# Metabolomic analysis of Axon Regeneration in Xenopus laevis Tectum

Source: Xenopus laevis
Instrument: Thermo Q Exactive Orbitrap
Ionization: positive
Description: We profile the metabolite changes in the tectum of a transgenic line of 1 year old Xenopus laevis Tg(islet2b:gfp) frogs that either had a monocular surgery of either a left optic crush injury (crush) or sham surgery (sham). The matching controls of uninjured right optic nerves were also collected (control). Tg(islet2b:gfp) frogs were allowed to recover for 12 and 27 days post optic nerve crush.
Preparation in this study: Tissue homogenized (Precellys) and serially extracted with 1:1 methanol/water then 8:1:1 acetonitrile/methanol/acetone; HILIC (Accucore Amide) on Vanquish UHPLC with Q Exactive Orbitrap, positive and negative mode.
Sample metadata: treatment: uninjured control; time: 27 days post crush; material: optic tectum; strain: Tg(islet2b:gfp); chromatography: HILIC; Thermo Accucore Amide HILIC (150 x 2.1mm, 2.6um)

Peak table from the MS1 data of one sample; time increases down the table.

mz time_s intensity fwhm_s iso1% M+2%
550.627 40 2.0e5 8 - -
121.016 40 1.9e5 9 - -
807.403 40 1.9e5 8 - -
677.322 40 1.8e5 10 - -
129.102 40 1.8e5 7 - -
354.284 40 1.8e5 10 - -
773.442 40 1.8e5 8 - -
394.322 40 1.7e5 6 - -
87.711 40 1.7e5 6 - -
344.227 45 1.7e6 4 - -
576.409 45 1.3e6 4 37 -
139.123 45 1.3e6 4 - -
432.279 45 1.2e6 4 - -
488.357 45 1.1e6 4 - -
654.395 45 1.1e6 4 - -
318.291 45 1.0e6 4 - -
286.337 45 9.5e5 4 - -
698.422 45 9.4e5 4 - -
256.175 45 9.1e5 4 - -
620.435 45 9.1e5 4 - -
476.305 45 7.4e5 4 - -
102.128 45 7.2e5 4 - -
111.092 45 7.0e5 4 - -
444.330 45 6.7e5 4 - -
664.461 45 6.0e5 4 - -
349.182 45 5.8e5 4 - -
346.309 45 5.4e5 4 - -
478.291 45 4.3e5 4 - -
75.100 45 4.3e5 4 - -
611.373 45 4.3e5 4 - -
79.990 47 1.9e5 3 - -
113.107 51 1.9e6 4 - -
88.112 51 1.6e6 4 - -
105.110 51 1.5e6 4 - -
282.314 51 1.3e6 4 - -
203.175 51 6.4e5 4 - -
118.086 51 6.2e5 4 - -
69.045 51 4.6e5 4 - -
132.003 51 3.9e5 4 - -
553.311 51 3.1e5 4 - -
277.113 51 2.8e5 4 - -
155.144 51 2.6e5 4 - -
81.045 51 2.4e5 3 - -
240.180 55 2.2e6 5 - -
509.286 55 2.1e6 5 - -
141.138 55 2.1e6 5 - -
719.351 55 2.1e6 6 - -
331.208 55 2.0e6 4 - -
537.338 55 2.0e6 4 32 -
302.283 55 2.0e6 6 - -
366.291 55 2.0e6 5 - -
242.283 55 1.9e6 4 - -
277.104 55 1.9e6 5 - -
449.286 55 1.9e6 5 - -
330.314 55 1.9e6 6 - -
308.242 55 1.9e6 4 16 -
543.247 55 1.9e6 5 - -
520.331 55 1.9e6 4 23 -
527.273 55 1.9e6 5 35 26
182.190 55 1.8e6 4 - -
95.061 55 1.8e6 4 - -
368.424 55 1.8e6 5 20 -
372.258 55 1.8e6 5 - -
158.154 55 1.8e6 5 - -
313.320 55 1.8e6 5 - -
87.092 55 1.8e6 4 - -
212.149 55 1.7e6 5 - -
708.487 55 1.7e6 4 43 -
81.045 55 1.7e6 4 - -
685.390 55 1.7e6 5 51 -
483.247 55 1.7e6 5 - -
472.362 55 1.6e6 5 26 -
195.122 55 1.6e6 5 - -
336.273 55 1.6e6 5 - -
338.260 55 1.6e6 5 - -
506.323 55 1.5e6 4 33 30
742.448 55 1.5e6 4 30 39
123.079 55 1.5e6 4 - -
146.980 55 1.5e6 5 - -
91.054 55 1.5e6 5 - -
437.234 55 1.5e6 4 21 -
160.133 55 1.4e6 5 - -
280.299 55 1.4e6 6 - -
233.078 55 1.4e6 5 - -
374.340 55 1.4e6 5 - -
497.234 55 1.4e6 5 - -
312.362 55 1.3e6 5 - -
258.278 55 1.3e6 4 - -
581.364 55 1.3e6 5 - -
251.185 55 1.3e6 4 - -
268.211 55 1.3e6 4 - -
270.315 55 1.3e6 5 - -
121.974 55 1.2e6 6 - -
340.320 55 1.2e6 6 - -
571.299 55 1.2e6 5 - -
499.221 55 1.2e6 6 - -
228.232 55 1.2e6 7 - -
173.078 55 1.2e6 6 - -
129.138 55 1.2e6 5 - -
371.091 55 1.2e6 5 - -
121.016 55 1.2e6 5 - -
516.388 55 1.2e6 4 36 -
434.265 55 1.1e6 4 - -
296.242 55 1.1e6 4 - -
254.283 55 1.1e6 7 - -
465.260 55 1.1e6 7 - -
100.112 55 1.1e6 4 - -
272.294 55 1.0e6 6 - -
439.221 55 1.0e6 7 - -
239.148 55 1.0e6 5 - -
387.086 55 1.0e6 5 - -
763.377 55 1.0e6 5 - -
255.156 55 1.0e6 5 - -
114.128 55 1.0e6 5 - -
615.325 55 1.0e6 6 - -
81.988 55 1.0e6 6 - -
729.417 55 1.0e6 6 - -
71.082 55 9.8e5 5 - -
144.138 55 9.8e5 6 - -
786.474 55 9.8e5 5 46 -
127.123 55 9.6e5 6 - -
462.297 55 9.6e5 5 - -
250.201 55 9.5e5 5 - -
200.200 55 9.4e5 6 - -
428.336 55 9.3e5 5 - -
416.284 55 9.0e5 5 - -
156.042 55 8.8e5 7 - -
752.513 55 8.8e5 5 - -
214.216 55 8.8e5 6 - -
405.260 55 8.7e5 5 - -
400.304 55 8.7e5 5 - -
186.185 55 8.6e5 6 - -
299.305 55 8.6e5 5 - -
174.148 55 8.5e5 10 - -
148.096 55 8.5e5 5 - -
205.191 55 8.5e5 5 - -
240.966 55 8.5e5 9 - -
425.286 55 8.5e5 5 - -
625.390 55 8.4e5 5 - -
108.081 55 8.4e5 10 - -
222.169 55 8.3e5 5 - -
90.977 55 8.3e5 6 - -
541.260 55 8.1e5 6 - -
550.349 55 7.9e5 5 - -
150.127 55 7.8e5 9 - -
242.247 55 7.6e5 6 - -
202.180 55 7.6e5 5 - -
97.076 55 7.5e5 5 - -
155.154 55 7.4e5 5 - -
564.358 55 7.3e5 5 - -
481.260 55 6.9e5 5 - -
334.286 55 6.9e5 5 - -
560.414 55 6.8e5 5 - -
773.443 55 6.7e5 9 - -
703.378 55 6.7e5 6 - -
340.257 55 6.6e5 6 - -
310.273 55 6.5e5 7 - -
368.351 55 6.5e5 7 - -
82.053 55 6.5e5 6 - -
280.190 55 6.3e5 6 - -
169.170 55 6.2e5 9 - -
525.287 55 6.1e5 9 - -
137.046 55 5.8e5 6 - -
796.540 55 5.6e5 5 - -
101.108 55 5.6e5 6 - -
122.096 55 5.6e5 10 - -
495.089 55 5.6e5 5 - -
84.064 55 5.5e5 4 - -
354.284 55 5.5e5 8 - -
659.351 55 5.4e5 5 - -
91.054 55 5.3e5 12 - -
485.244 55 5.2e5 7 - -
294.279 55 5.1e5 7 - -
669.415 55 5.0e5 5 - -
474.290 55 4.9e5 8 - -
271.273 55 4.9e5 5 - -
389.250 55 4.9e5 7 - -
326.253 55 4.8e5 5 - -
389.177 55 4.8e5 12 - -
417.207 55 4.7e5 9 - -
205.079 55 4.5e5 7 - -
115.123 55 4.4e5 4 - -
182.103 55 4.2e5 10 - -
460.310 55 4.1e5 5 - -
482.403 55 4.1e5 10 - -
169.133 55 4.0e5 8 - -
512.414 55 3.9e5 8 - -
608.383 55 3.9e5 5 - -
526.430 55 3.9e5 7 - -
386.237 55 3.7e5 6 - -
129.102 55 3.3e5 7 - -
87.715 55 3.2e5 4 - -
276.268 55 3.2e5 6 - -
556.441 55 3.1e5 7 - -
282.315 61 1.2e6 4 - -
102.092 61 6.7e5 3 - -
217.104 61 6.3e5 4 - -
126.128 61 4.4e5 4 - -
144.982 61 3.1e5 4 - -
553.312 61 2.6e5 5 - -
277.113 61 2.6e5 4 - -
409.182 61 2.4e5 4 - -
321.130 61 2.3e5 4 - -
119.118 61 1.9e5 4 - -
282.315 66 2.1e6 4 23 24
83.061 66 2.1e6 4 - -
352.181 66 2.1e6 5 26 -
360.361 66 1.9e6 4 29 -
344.227 66 1.8e6 7 - -
318.291 66 1.6e6 7 20 36
79.990 66 1.6e6 4 - -
88.112 66 1.4e6 4 - -
233.200 66 1.3e6 4 15 -
324.150 66 1.3e6 7 - -
217.104 66 1.3e6 4 - -
273.166 66 1.2e6 4 16 -
203.175 66 1.1e6 4 - -
263.088 66 1.1e6 4 - -
305.156 66 1.1e6 4 - -
118.086 66 1.0e6 4 - -
353.144 66 1.0e6 4 - -
346.309 66 9.6e5 4 21 -
261.130 66 9.3e5 4 - -
126.128 66 8.2e5 4 - -
118.123 66 8.1e5 4 - -
337.145 66 8.1e5 4 - -
328.232 66 7.1e5 7 - -
132.102 66 6.3e5 4 - -
326.377 66 5.9e5 4 22 -
318.278 66 5.9e5 4 23 -
116.107 66 5.8e5 4 - -
478.291 66 5.6e5 6 - -
296.294 66 5.6e5 4 - -
553.312 66 5.3e5 4 23 -
132.003 66 5.0e5 4 - -
349.182 66 4.9e5 5 - -
365.156 66 4.9e5 4 - -
631.299 66 4.9e5 4 32 -
312.289 66 4.8e5 4 - -
270.278 66 4.8e5 4 - -
708.487 66 4.8e5 7 - -
597.338 66 4.7e5 4 - -
144.982 66 4.7e5 4 - -
119.118 66 4.6e5 4 - -
675.325 66 4.4e5 4 - -
453.208 66 4.4e5 4 - -
587.273 66 4.3e5 4 37 34
342.336 66 4.2e5 4 - -
493.312 66 4.2e5 4 - -
368.424 66 4.1e5 5 22 -
472.362 66 4.1e5 7 24 -
215.125 66 4.1e5 4 - -
208.117 66 4.0e5 7 - -
212.149 66 3.9e5 6 - -
409.182 66 3.9e5 4 - -
141.138 66 3.9e5 6 - -
285.327 66 3.8e5 3 - -
69.045 66 3.8e5 4 - -
314.304 66 3.8e5 5 - -
313.197 66 3.7e5 4 - -
321.130 66 3.6e5 4 - -
372.258 66 3.5e5 7 17 -
509.286 66 3.5e5 4 - -
641.364 66 3.4e5 4 44 -
87.092 66 3.4e5 7 - -
366.291 66 3.4e5 4 - -
330.314 66 3.3e5 4 - -
242.283 66 3.3e5 4 - -
338.260 66 3.3e5 4 - -
195.122 66 3.2e5 4 - -
449.286 66 3.1e5 4 23 -
524.314 66 3.1e5 6 - -
233.078 66 3.1e5 6 - -
543.247 66 3.0e5 4 - -
516.388 66 2.9e5 8 24 -
348.325 66 2.9e5 12 - -
527.273 66 2.8e5 5 - -
277.104 66 2.8e5 4 - -
506.323 66 2.8e5 7 32 -
685.390 66 2.7e5 4 - -
155.144 66 2.7e5 4 - -
312.361 66 2.7e5 4 - -
400.305 66 2.7e5 6 - -
146.980 66 2.7e5 7 - -
270.315 66 2.6e5 4 - -
251.184 66 2.5e5 7 - -
302.283 66 2.5e5 4 - -
285.289 66 2.5e5 7 - -
114.128 66 2.5e5 6 - -
91.054 66 2.4e5 4 - -
158.154 66 2.4e5 4 - -
222.169 66 2.4e5 7 - -
173.078 66 2.4e5 4 - -
140.126 66 2.4e5 4 - -
129.138 66 2.3e5 7 - -
499.221 66 2.3e5 7 - -
268.211 66 2.2e5 8 - -
719.351 66 2.1e5 4 - -
280.299 66 1.9e5 4 - -
481.260 66 1.9e5 4 35 -
202.180 66 1.9e5 12 - -
497.234 66 1.9e5 4 - -
560.414 66 1.9e5 8 - -
571.299 66 1.9e5 4 - -
228.231 66 1.9e5 4 - -
550.349 66 1.8e5 7 - -
763.377 66 1.8e5 4 - -
90.977 66 1.8e5 8 - -
544.250 66 1.8e5 7 - -
752.513 66 1.7e5 4 - -
148.096 66 1.7e5 10 - -
240.180 68 5.2e5 6 - -
296.242 68 3.5e5 9 - -
462.296 68 2.2e5 10 31 -
285.327 68 1.9e5 5 - -
336.273 68 1.8e5 10 - -
428.336 68 1.7e5 10 - -
325.153 69 2.2e5 12 - -
352.181 70 1.5e6 3 - -
113.107 73 1.7e6 3 - -
282.315 73 1.7e6 3 21 24
300.325 73 1.6e6 3 - -
273.166 73 7.2e5 3 - -
87.100 73 6.4e5 3 - -
203.175 73 6.3e5 3 - -
126.128 73 6.0e5 3 11 -
118.123 73 5.9e5 3 - -
261.130 73 5.9e5 3 14 -
132.102 73 5.4e5 3 - -
116.107 73 4.7e5 5 - -
69.045 73 4.2e5 3 - -
365.156 73 4.0e5 3 - -
296.294 73 3.8e5 3 - -
342.336 73 3.6e5 3 - -
103.095 73 3.4e5 3 - -
321.130 73 3.4e5 5 - -
597.338 73 3.1e5 5 37 -
314.304 73 3.0e5 3 - -
553.312 73 3.0e5 3 31 -
144.982 73 2.9e5 5 - -
409.182 73 2.9e5 3 - -
631.299 73 2.6e5 3 - -
270.278 73 2.6e5 3 - -
155.144 73 2.5e5 3 - -
641.364 73 2.3e5 6 - -
153.138 73 2.3e5 5 - -
453.208 73 2.3e5 5 - -
119.118 73 2.2e5 5 - -
543.247 73 2.2e5 3 - -
277.104 73 1.9e5 5 - -
158.154 73 1.7e5 4 - -
610.370 74 2.2e6 4 35 22
139.123 74 2.1e6 4 9 -
532.383 74 2.0e6 4 35 7
432.279 74 2.0e6 4 19 -
576.409 74 1.8e6 4 28 6
360.361 74 1.8e6 4 20 9
88.112 74 1.8e6 3 - -
566.344 74 1.7e6 4 33 29
300.201 74 1.6e6 4 9 -
654.396 74 1.6e6 4 44 22
353.144 74 1.6e6 4 35 -
620.435 74 1.5e6 4 40 7
79.990 74 1.5e6 3 - -
263.088 74 1.4e6 4 19 5
476.305 74 1.3e6 4 20 -
318.291 74 1.2e6 4 - -
305.156 74 1.2e6 3 15 -
233.201 74 1.2e6 4 17 -
488.357 74 1.2e6 4 27 -
111.092 74 1.1e6 4 6 -
522.318 74 1.1e6 4 34 23
698.422 74 1.0e6 4 42 34
349.182 74 8.7e5 4 14 -
664.461 74 8.6e5 4 37 8
125.107 74 8.6e5 4 - -
256.175 74 8.5e5 4 - -
102.128 74 7.5e5 4 - -
393.208 74 7.1e5 4 22 -
196.205 74 7.0e5 4 19 -
520.331 74 6.9e5 4 36 -
346.309 74 6.6e5 3 - -
444.330 74 6.4e5 4 20 -
708.487 74 5.7e5 4 53 -
437.234 74 5.5e5 4 22 -
182.190 74 5.4e5 4 10 -
100.112 74 5.4e5 4 - -
478.292 74 5.3e5 4 25 28
284.322 74 5.2e5 4 - -
228.268 74 5.0e5 3 21 -
277.113 74 4.8e5 3 16 -
95.061 74 4.7e5 3 - -
130.159 74 4.6e5 4 6 -
328.232 74 4.5e5 4 - -
81.045 74 4.5e5 3 - -
742.448 74 4.4e5 4 56 23
326.377 74 4.4e5 4 23 -
123.079 74 4.3e5 4 - -
537.338 74 4.0e5 4 29 -
118.086 74 4.0e5 3 - -
